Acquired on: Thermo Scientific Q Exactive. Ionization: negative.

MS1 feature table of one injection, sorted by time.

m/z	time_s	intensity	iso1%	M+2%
236.953	628	7.9e4	-	-
279.992	628	6.4e4	-	-
115.921	628	5.0e4	-	-
208.985	628	3.9e4	-	-
181.064	630	3.3e5	13	24
354.032	630	2.0e5	-	-
356.029	630	1.9e5	12	34
130.040	630	1.8e5	-	-
276.054	630	1.6e5	-	-
789.234	630	1.2e5	45	-
216.043	630	9.6e4	-	-
278.044	630	9.4e4	-	-
417.060	630	8.5e4	-	-
441.081	630	8.5e4	-	-
162.056	630	8.0e4	-	-
136.077	630	5.4e4	-	-
251.097	630	5.3e4	-	-
366.150	630	4.5e4	-	-
218.040	630	4.1e4	-	-
586.178	631	4.4e5	29	5
238.025	631	3.7e5	11	31
399.096	631	2.4e5	-	-
107.050	631	1.7e5	-	-
235.954	631	1.5e5	-	-
208.935	631	7.2e4	-	-
186.103	631	6.9e4	-	-
468.100	631	6.5e4	-	-
133.053	631	6.0e4	-	-
602.153	631	5.7e4	-	-
258.921	631	4.9e4	-	-
249.981	631	4.5e4	-	-
296.008	631	4.2e4	-	-
210.931	631	4.2e4	-	-
322.078	631	4.1e4	-	-
132.057	631	4.0e4	-	-
465.125	631	3.9e4	-	-
115.007	632	7.7e4	-	-
421.078	632	6.4e4	-	-
130.040	634	2.0e5	-	-
198.954	634	6.5e4	-	-
236.024	634	5.5e4	-	-
250.981	634	4.8e4	-	-
278.000	635	1.0e5	-	-
608.160	635	8.2e4	34	-
112.052	637	2.8e5	-	-
196.994	637	1.5e5	-	-
344.073	637	9.4e4	-	-
427.086	637	9.1e4	-	-
227.005	637	4.1e4	-	-
115.004	638	9.9e4	-	-
279.233	638	8.1e4	-	-
86.025	638	7.1e4	-	-
245.043	639	4.3e5	6	-
219.175	639	1.7e5	-	-
260.007	639	5.0e4	-	-
284.052	641	2.7e5	-	-
159.066	641	9.6e4	-	-
107.036	641	5.4e4	-	-
172.958	642	4.0e5	-	-
420.105	642	6.5e4	-	-
560.165	642	4.0e4	-	-
308.013	644	1.5e5	17	-
242.041	644	1.3e5	-	-
248.973	644	7.9e4	-	-
366.055	644	4.0e4	-	-
379.091	645	5.7e4	-	-
324.044	647	6.2e4	-	-
91.030	647	4.3e4	-	-
299.136	648	4.3e4	-	-
119.947	649	1.0e5	-	-
121.014	649	9.7e4	-	-
161.045	649	8.8e4	-	-
534.151	649	8.0e4	-	-
319.127	649	5.6e4	-	-
232.979	649	5.2e4	-	-
96.985	649	4.4e4	-	-
173.045	649	4.1e4	-	-
116.035	649	3.9e4	-	-
116.094	649	3.9e4	-	-
112.052	651	2.6e5	-	-
122.022	651	9.7e4	-	-
214.049	651	8.4e4	-	-
82.030	651	7.9e4	-	-
232.050	651	7.5e4	-	-
134.036	651	5.0e4	-	-
132.057	651	4.4e4	-	-
134.866	651	4.4e4	-	-
137.027	651	4.3e4	-	-
175.984	651	3.9e4	-	-
255.133	652	4.4e5	13	-
123.902	652	3.9e5	-	-
292.034	652	3.2e5	15	49
233.151	652	1.5e5	-	-
190.040	652	8.7e4	-	-
134.865	652	7.8e4	-	-
225.052	652	7.4e4	-	-
232.012	652	7.3e4	-	-
291.066	652	7.1e4	-	-
262.028	652	6.3e4	-	-
348.006	652	5.6e4	-	-
89.926	652	4.5e4	-	-
99.045	652	4.4e4	-	-
212.059	654	4.1e5	-	-
349.092	654	3.2e5	15	36
289.070	654	1.8e5	-	-
125.900	654	1.6e5	-	-
85.029	654	1.4e5	-	-
125.899	654	1.4e5	-	-
258.083	654	1.2e5	-	-
274.061	654	6.7e4	-	-
134.973	654	6.7e4	-	-
114.937	654	5.7e4	-	-
254.106	654	4.9e4	-	-
236.096	654	3.9e4	-	-
116.057	655	2.9e5	-	-
200.054	655	2.2e5	-	-
130.135	655	1.7e5	-	-
116.054	655	1.1e5	-	-
114.056	655	5.9e4	-	-
101.981	655	5.9e4	-	-
116.047	655	5.1e4	-	-
164.035	655	4.0e4	-	-
117.035	656	1.5e5	-	-
225.015	656	1.3e5	-	-
116.059	656	1.3e5	-	-
293.176	656	1.2e5	-	-
238.067	656	8.4e4	-	-
265.148	656	7.9e4	-	-
116.087	656	6.4e4	-	-
80.012	656	5.8e4	-	-
127.897	656	5.1e4	-	-
180.926	656	5.1e4	-	-
76.970	658	3.9e5	-	-
116.058	658	2.1e5	-	-
116.086	658	1.9e5	-	-
116.084	658	1.5e5	-	-
176.984	658	1.1e5	-	-
132.868	658	1.1e5	-	-
94.951	658	7.1e4	-	-
259.119	658	4.3e4	-	-
130.061	659	1.5e5	-	-
157.098	659	1.0e5	-	-
166.014	659	8.3e4	-	-
222.016	659	8.3e4	-	-
221.053	659	5.0e4	-	-
147.946	659	4.4e4	-	-
129.092	661	2.5e5	-	-
130.134	661	1.6e5	-	-
155.083	661	1.1e5	-	-
95.010	661	6.9e4	-	-
213.015	661	4.5e4	-	-
96.977	662	1.6e5	-	-
183.005	662	1.1e5	-	-
80.917	662	4.2e4	-	-
87.045	664	3.8e5	-	-
154.947	664	3.0e5	-	-
122.967	664	4.5e4	-	-
131.035	665	3.1e5	-	-
173.957	665	4.4e4	-	-
201.077	665	4.0e4	-	-
211.000	666	1.0e5	-	-
94.951	671	6.7e4	-	-
286.974	672	4.8e4	-	-
162.960	674	2.8e5	-	-
112.052	674	2.6e5	-	-
95.980	674	2.1e5	-	-
204.971	674	2.0e5	-	-
188.939	674	1.7e5	-	-
130.040	674	1.3e5	-	-
130.135	674	1.1e5	-	-
270.943	674	8.9e4	-	-
140.964	674	7.6e4	-	-
143.991	674	7.5e4	-	-
141.071	674	6.2e4	-	-
294.904	674	5.8e4	-	-
204.913	674	5.7e4	-	-
182.988	674	5.4e4	-	-
95.011	674	5.2e4	-	-
310.935	674	4.3e4	-	-
116.035	674	3.9e4	-	-
181.009	675	3.5e5	-	-
228.932	675	1.8e5	-	-
100.986	675	1.1e5	-	-
246.981	675	9.4e4	-	-
144.975	675	8.3e4	-	-
166.957	675	4.0e4	-	-
136.892	676	1.3e5	-	-
145.051	676	1.3e5	-	-
135.895	676	4.3e4	-	-
116.111	678	3.5e5	-	-
115.007	678	6.2e4	-	-
195.906	679	7.2e4	-	-
236.953	681	7.6e4	-	-
236.971	681	3.9e4	-	-
115.921	682	5.2e4	-	-
225.027	682	3.9e4	-	-
131.044	684	2.4e5	-	-
117.929	685	2.9e5	-	-
219.010	685	1.2e5	-	-
153.059	685	8.3e4	-	-
269.059	685	8.2e4	-	-
359.125	686	3.8e5	19	-
158.034	686	1.6e5	-	-
475.133	686	1.4e5	-	-
141.070	686	8.9e4	-	-
283.998	686	6.2e4	-	-
474.137	686	4.2e4	-	-
207.058	688	2.9e5	-	-
112.052	688	2.5e5	-	-
116.032	688	2.3e5	-	-
116.972	688	6.5e4	-	-
301.152	688	5.8e4	-	-
381.107	688	4.8e4	-	-
303.159	688	4.7e4	-	-
242.052	688	4.7e4	-	-
131.035	689	1.7e5	-	-
251.048	689	9.9e4	-	-
207.031	689	4.9e4	-	-
110.976	689	4.5e4	-	-
159.102	689	4.2e4	-	-
145.030	691	3.6e5	-	-
250.076	691	1.4e5	-	-
325.184	691	1.1e5	-	-
248.196	691	8.7e4	-	-
123.005	691	8.6e4	-	-
255.090	691	5.6e4	-	-
223.156	691	4.9e4	-	-
259.077	691	4.8e4	-	-
189.047	691	4.4e4	-	-
74.044	692	4.4e5	-	-
74.003	692	3.8e5	-	-
118.000	692	3.0e5	-	-
379.380	692	2.2e5	-	-
123.092	692	2.2e5	-	-
167.134	692	1.9e5	-	-
116.031	692	1.6e5	-	-
221.158	692	1.5e5	-	-
149.113	692	1.3e5	-	-
156.067	692	8.2e4	-	-
185.118	692	7.3e4	-	-
195.051	692	7.3e4	-	-
118.933	692	4.3e4	-	-
90.046	692	4.2e4	-	-
101.013	692	4.2e4	-	-
132.868	692	4.0e4	-	-
143.011	692	4.0e4	-	-
71.032	692	3.9e4	-	-
76.039	693	4.1e5	-	-
222.046	693	3.9e5	-	-
357.109	693	2.7e5	20	-
112.052	693	2.6e5	-	-
223.057	693	2.1e5	-	-
371.387	693	1.8e5	-	-
563.230	693	1.5e5	-	-
219.010	693	1.4e5	-	-
184.152	693	1.2e5	-	-
331.114	693	8.8e4	-	-
339.200	693	7.6e4	-	-
308.129	693	5.9e4	-	-
559.209	693	5.8e4	-	-
461.148	693	5.7e4	-	-
269.086	693	4.8e4	-	-
378.383	693	4.1e4	-	-
232.077	695	1.8e5	-	-
158.939	695	1.8e5	-	-
135.030	695	6.8e4	-	-
225.054	695	6.8e4	-	-
222.057	695	6.1e4	-	-
543.193	695	5.8e4	-	-
245.142	695	5.2e4	-	-
102.020	695	4.6e4	-	-
174.037	696	1.6e5	-	-
220.949	696	1.4e5	-	-
215.033	696	1.0e5	-	-
343.074	696	8.9e4	-	-
145.003	696	7.9e4	-	-
350.155	696	7.3e4	-	-
95.976	696	6.5e4	-	-
144.027	696	5.6e4	-	-
123.005	698	3.2e5	-	-
166.996	698	3.0e5	-	-
148.997	698	1.9e5	-	-
134.047	698	1.6e5	-	-
220.947	698	1.6e5	-	-
116.112	698	1.5e5	-	-
149.114	698	1.4e5	-	-
221.159	698	1.3e5	-	-
185.046	698	1.2e5	-	-
152.056	698	9.6e4	-	-
143.035	698	8.3e4	-	-
185.101	698	7.6e4	-	-
243.972	698	6.5e4	-	-
219.046	698	6.4e4	-	-
89.016	698	6.0e4	-	-
116.080	698	5.5e4	-	-
186.080	699	4.3e5	-	-
205.051	699	2.8e5	-	-
105.072	699	2.6e5	-	-
186.077	699	2.5e5	-	-
453.163	699	2.5e5	-	-
201.071	699	1.9e5	-	-
71.013	699	1.7e5	-	-
151.059	699	1.3e5	-	-
278.118	699	1.3e5	-	-
372.160	699	1.2e5	-	-
113.055	699	8.7e4	-	-
138.056	699	7.9e4	-	-
392.138	699	7.8e4	-	-
229.066	700	4.4e5	-	-
309.132	700	3.6e5	-	-
94.039	700	3.0e5	-	-
371.390	700	2.8e5	-	-
373.126	700	2.8e5	-	-
316.171	700	2.5e5	-	-
365.140	700	2.4e5	-	-
243.091	700	2.2e5	-	-
370.934	700	1.8e5	-	-
99.027	700	1.6e5	-	-
86.051	700	1.3e5	-	-
182.066	700	1.2e5	-	-
334.127	700	9.6e4	-	-
326.097	700	8.3e4	-	-
165.059	700	8.3e4	-	-
316.121	700	7.3e4	-	-
134.036	700	7.2e4	-	-
452.159	700	6.5e4	-	-
376.135	700	4.3e4	-	-
393.142	702	4.4e5	-	-
564.225	702	4.2e5	-	-
102.046	702	3.7e5	-	-
117.033	702	3.6e5	-	-
378.908	702	2.9e5	-	-
370.930	702	2.8e5	-	-
211.073	702	2.6e5	-	-
379.378	702	2.0e5	-	-
430.177	702	1.7e5	-	-
317.118	702	1.7e5	-	-
433.160	702	1.6e5	-	-
365.147	702	8.8e4	-	-
230.078	702	8.3e4	-	-
413.116	702	7.7e4	-	-
116.025	702	7.3e4	-	-
378.384	702	6.6e4	-	-
287.090	702	6.0e4	-	-
307.113	702	5.8e4	-	-
547.848	702	5.6e4	-	-
222.943	702	5.5e4	-	-
564.233	703	4.1e5	-	-
377.139	703	4.0e5	-	-
135.048	703	4.0e5	-	-
369.153	703	3.9e5	-	-
120.057	703	3.7e5	-	-
239.077	703	3.5e5	-	-
153.059	703	2.9e5	-	-
77.015	703	2.7e5	-	-
88.040	703	2.4e5	-	-
113.024	703	2.1e5	-	-
104.062	703	2.0e5	-	-
219.010	703	1.6e5	-	-
376.142	703	1.2e5	-	-
228.082	703	1.2e5	-	-
327.088	703	1.2e5	-	-
311.169	703	1.1e5	-	-
249.069	703	1.0e5	-	-
265.148	703	1.0e5	-	-
210.076	703	9.9e4	-	-
397.156	703	9.8e4	-	-
372.129	703	9.0e4	-	-
275.108	703	8.2e4	-	-
619.244	703	8.0e4	-	-
380.146	703	7.3e4	-	-
99.009	703	7.0e4	-	-
147.048	703	6.2e4	-	-
283.053	703	5.3e4	-	-
167.997	703	5.2e4	-	-
335.057	703	4.7e4	-	-
156.027	704	3.9e5	-	-
101.024	704	3.1e5	-	-
167.135	704	2.9e5	-	-
123.092	704	2.9e5	-	-
118.001	704	2.8e5	-	-
110.045	704	2.8e5	-	-
105.072	704	2.4e5	-	-
123.005	704	1.9e5	-	-
130.041	704	1.5e5	-	-
121.033	704	1.1e5	-	-
90.028	704	8.5e4	-	-
89.070	704	6.8e4	-	-
232.013	704	6.6e4	-	-
266.076	704	6.5e4	-	-
328.104	704	6.2e4	-	-
461.149	704	5.8e4	-	-
297.153	704	5.8e4	-	-
138.067	704	5.7e4	-	-
90.046	704	5.6e4	-	-
377.908	704	5.6e4	-	-
154.124	704	5.1e4	-	-
378.378	704	4.5e4	-	-
379.382	706	2.8e5	-	-
378.912	706	1.9e5	-	-
